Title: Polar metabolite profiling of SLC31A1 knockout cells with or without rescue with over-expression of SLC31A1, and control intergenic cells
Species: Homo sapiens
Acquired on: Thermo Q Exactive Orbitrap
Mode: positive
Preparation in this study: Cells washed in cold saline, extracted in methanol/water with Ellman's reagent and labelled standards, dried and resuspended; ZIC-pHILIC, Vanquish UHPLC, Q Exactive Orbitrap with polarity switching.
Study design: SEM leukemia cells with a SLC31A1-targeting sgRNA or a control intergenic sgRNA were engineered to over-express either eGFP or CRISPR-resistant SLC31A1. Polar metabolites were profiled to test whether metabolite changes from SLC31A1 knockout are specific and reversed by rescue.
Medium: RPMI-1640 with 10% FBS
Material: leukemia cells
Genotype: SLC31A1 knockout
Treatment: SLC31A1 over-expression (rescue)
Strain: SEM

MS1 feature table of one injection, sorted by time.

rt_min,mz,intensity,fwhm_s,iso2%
14.14,386.206,2.9e5,16,-
14.14,156.102,1.8e5,443,-
14.14,131.129,1.6e5,23,-
14.16,175.125,2.2e6,21,-
14.16,70.065,8.6e5,24,-
14.16,175.056,5.8e5,18,-
14.16,175.131,4.8e5,23,-
14.16,157.108,4.6e5,19,-
14.16,138.105,4.5e5,13,-
14.16,155.107,4.4e5,456,-
14.16,149.023,3.8e5,456,-
14.16,175.103,3.2e5,21,-
14.16,215.223,1.9e5,21,-
14.19,175.112,2.3e6,23,-
14.19,184.130,7.8e5,26,-
14.19,175.059,5.4e5,21,-
14.19,185.136,4.0e5,23,-
14.19,114.103,2.9e5,21,-
14.19,779.337,2.8e5,75,-
14.19,187.131,2.7e5,24,-
14.19,207.109,2.0e5,16,-
14.22,175.113,1.9e6,11,-
14.22,167.104,3.2e5,26,-
14.22,175.145,2.8e5,16,-
14.22,122.084,2.7e5,26,-
14.25,98.096,2.0e5,459,-
14.25,185.138,1.6e5,23,-
14.25,617.949,1.6e5,23,-
14.27,125.082,1.7e5,108,-
14.30,96.081,2.6e5,454,-
14.30,116.082,2.1e5,29,-
14.30,621.444,1.7e5,21,-
14.41,146.092,1.6e5,50,-
14.44,127.098,2.3e6,36,-
14.44,252.163,3.0e5,18,-
14.44,145.108,1.9e5,33,-
14.54,144.982,1.2e6,195,-
14.54,136.103,4.1e5,37,-
14.57,189.134,1.9e6,20,-
15.42,257.933,8.3e5,23,-
